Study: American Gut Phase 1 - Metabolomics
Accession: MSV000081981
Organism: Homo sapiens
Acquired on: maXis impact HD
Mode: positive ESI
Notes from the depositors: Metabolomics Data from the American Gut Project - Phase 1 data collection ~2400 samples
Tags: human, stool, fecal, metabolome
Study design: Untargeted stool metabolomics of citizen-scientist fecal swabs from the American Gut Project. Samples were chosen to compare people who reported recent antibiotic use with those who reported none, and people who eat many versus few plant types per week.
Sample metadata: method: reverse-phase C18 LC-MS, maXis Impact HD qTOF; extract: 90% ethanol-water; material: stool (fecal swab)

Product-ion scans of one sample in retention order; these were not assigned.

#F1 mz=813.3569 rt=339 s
M/Z        RA
145.0994   98
155.0814   118
311.2145   130
372.3891   92
433.7434   92
503.2400   150
631.1161   92
633.2997   104
655.2811   92
693.3032   121
751.3382   187
753.3385   366
811.3712   377
813.3580   1000

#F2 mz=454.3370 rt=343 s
M/Z        RA
199.1671   1000
200.1710   135
201.1765   34
437.3116   147
438.3151   43
454.3378   87

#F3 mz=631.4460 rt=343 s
M/Z        RA
89.0581    54
133.0836   51
177.1113   25
199.1677   1000
200.1705   117
613.4156   92
614.4197   41
631.4444   151

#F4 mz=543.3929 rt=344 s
M/Z        RA
89.0579    24
133.0835   41
199.1676   1000
200.1710   151
525.3637   165
526.3675   60
543.3936   86

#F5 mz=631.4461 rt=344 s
M/Z        RA
89.0582    59
133.0854   66
177.1094   22
199.1676   1000
200.1714   147
613.4161   143
614.4220   46
631.4453   183

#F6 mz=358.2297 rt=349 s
M/Z        RA
79.0522    355
81.0684    191
95.0140    88
95.0852    292
107.0830   308
108.0857   125
121.0995   387
130.8652   111
135.1145   260
149.1296   122
177.1614   1000
237.1817   183
338.1427   77
341.2570   133

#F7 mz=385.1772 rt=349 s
M/Z        RA
102.0588   97
119.0818   62
130.0685   65
145.0992   56
156.1473   97
161.1319   56
189.1553   62
266.2840   68
311.1614   56
341.1956   82
359.2147   59
383.1644   132
383.2784   153
385.1761   1000

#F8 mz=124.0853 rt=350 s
M/Z        RA
83.0581    104
91.9458    61
99.9462    49
113.9640   56
124.0852   1000

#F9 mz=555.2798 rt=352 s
M/Z        RA
101.0631   74
147.1154   70
164.1047   76
177.1256   106
305.1453   54
319.1573   72
375.2154   89
389.1845   59
393.2692   54
495.2506   109
552.3694   58
553.3077   54
553.3435   100
555.2737   1000

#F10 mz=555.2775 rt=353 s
M/Z        RA
133.0994   120
149.1266   83
159.1112   88
165.1260   76
171.1385   98
173.1382   135
256.1660   76
259.2094   90
288.1059   125
433.1277   112
552.8021   68
553.2952   156
553.3308   98
555.2806   1000

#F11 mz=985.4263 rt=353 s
M/Z        RA
119.0904   73
158.1018   78
224.8730   85
246.1468   70
423.2543   68
676.4256   68
743.3171   78
868.4487   83
883.4628   80
925.3972   145
926.4290   103
981.4331   118
983.4426   253
985.4308   1000

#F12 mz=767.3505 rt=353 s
M/Z        RA
130.0767   63
145.1008   104
213.0410   62
291.0337   77
349.1855   60
467.2478   83
480.1531   69
587.2689   121
680.8859   75
686.3531   69
707.3271   83
708.3350   63
763.9235   63
767.3470   1000

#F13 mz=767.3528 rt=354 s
M/Z        RA
134.0737   106
157.0972   154
172.1256   87
184.1203   87
325.2156   87
399.1467   106
647.3083   120
707.3156   179
708.3287   137
725.3415   90
748.4393   106
763.4035   87
765.4068   137
767.3511   1000

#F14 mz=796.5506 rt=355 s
M/Z        RA
219.0307   33
313.2773   41
314.2764   60
342.7036   37
358.2306   50
371.1598   50
371.2812   61
454.2937   74
516.1674   34
715.4138   41
737.3628   38
738.3776   55
793.4181   48
796.5488   1000

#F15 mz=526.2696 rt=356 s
M/Z        RA
91.0528    112
107.0839   94
121.0981   104
147.1148   126
203.1775   217
285.1854   105
345.2007   309
405.2246   543
406.2242   93
465.2487   674
466.2503   165
523.2886   265
524.2921   264
526.2708   1000

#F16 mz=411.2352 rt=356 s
M/Z        RA
95.0838    84
133.0859   62
140.0774   65
153.1257   114
155.1040   70
226.1729   86
239.1423   92
264.1718   89
351.2159   187
371.1613   181
390.1971   84
409.1921   86
409.2685   157
411.2336   1000

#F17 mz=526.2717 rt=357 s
M/Z        RA
95.0841    108
121.0997   92
133.1013   73
147.1191   217
203.1761   237
285.1811   70
345.2006   248
405.2213   532
406.2269   137
465.2448   763
466.2475   218
523.2874   232
524.2834   73
526.2712   1000

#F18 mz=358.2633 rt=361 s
M/Z        RA
83.0839    53
93.0670    86
98.9600    53
103.0558   61
107.0832   88
121.0991   161
135.1133   184
177.1279   58
177.1633   696
178.1678   58
193.0526   60
297.2098   65
354.9711   58
358.2617   1000

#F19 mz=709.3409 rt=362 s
M/Z        RA
113.1316   123
137.0567   114
155.0944   105
173.0431   89
396.7648   114
469.2536   129
529.2747   135
590.2914   123
591.3732   111
649.3109   243
706.4690   182
707.3306   163
707.4186   237
709.3453   1000

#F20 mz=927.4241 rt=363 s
M/Z        RA
263.1494   116
485.2863   109
505.2878   145
625.3307   150
627.3271   121
687.3392   131
745.3795   145
865.4166   128
867.3969   109
868.3942   116
925.3799   112
925.4402   841
925.5416   188
927.4263   1000

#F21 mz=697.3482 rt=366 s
M/Z        RA
119.0829   71
455.2783   74
456.2798   76
517.2774   79
575.3190   103
576.3282   65
577.2989   86
583.2430   85
635.3375   166
636.3361   118
637.3226   86
638.3221   106
695.3632   783
697.3445   1000

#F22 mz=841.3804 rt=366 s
M/Z        RA
190.1325   68
280.2242   70
339.2324   68
341.2409   71
399.2461   68
599.3092   78
660.3368   92
721.3388   136
779.3925   86
781.3525   182
782.3720   120
838.3845   65
839.4206   464
841.3883   1000

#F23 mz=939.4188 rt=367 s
M/Z        RA
113.0564   104
207.1093   107
385.1747   209
448.2344   101
485.2174   129
599.1051   187
600.1186   132
602.6017   147
759.3618   138
760.3552   110
813.6165   114
879.4013   138
880.4219   98
939.4261   1000

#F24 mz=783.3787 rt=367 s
M/Z        RA
423.2628   93
541.3124   135
601.3403   197
603.3215   141
661.3416   106
662.3664   95
663.3374   201
721.3677   93
722.3451   127
723.3685   199
723.4291   95
779.3818   249
781.4010   1000
783.3792   637

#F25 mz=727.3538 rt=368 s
M/Z        RA
137.0245   127
229.1535   223
297.2437   185
323.1648   108
385.1797   427
485.2785   124
507.2995   121
607.3245   159
667.3342   258
667.3740   115
724.4066   111
725.3404   175
725.4573   127
727.3464   1000

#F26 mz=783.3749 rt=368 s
M/Z        RA
131.0875   86
147.1143   92
256.1716   88
481.2999   111
541.3137   99
601.3398   115
603.3167   127
663.3261   208
721.3787   279
723.3565   296
779.3820   132
779.4951   106
781.3996   748
783.3779   1000

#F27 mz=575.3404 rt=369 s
M/Z        RA
89.0574    36
121.0612   38
124.0812   73
133.0846   77
175.0483   32
188.1049   41
200.1741   70
331.8656   33
530.0541   34
571.0500   34
573.3514   56
573.5898   39
573.8298   33
575.3422   1000

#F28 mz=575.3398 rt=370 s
M/Z        RA
87.0420    154
89.0568    90
102.0633   96
133.0840   201
144.0728   90
186.1128   80
235.7931   78
311.1854   82
487.2597   109
529.6438   113
572.3525   101
572.3942   84
573.8364   133
575.3367   1000

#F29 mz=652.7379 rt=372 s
M/Z        RA
89.0594    809
121.0624   276
133.0842   1000
177.1102   631
188.1053   262
199.1718   418
276.1555   267
333.2101   253
451.2304   373
645.0750   356
645.4148   480
650.7610   485
651.0845   631
652.7319   689

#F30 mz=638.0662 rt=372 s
M/Z        RA
85.0955    367
89.0593    694
117.0879   314
124.0785   341
133.0829   948
188.1011   428
190.1182   506
247.2073   345
291.2295   380
451.2344   345
635.3318   332
636.0786   1000
636.4147   437
638.0591   869
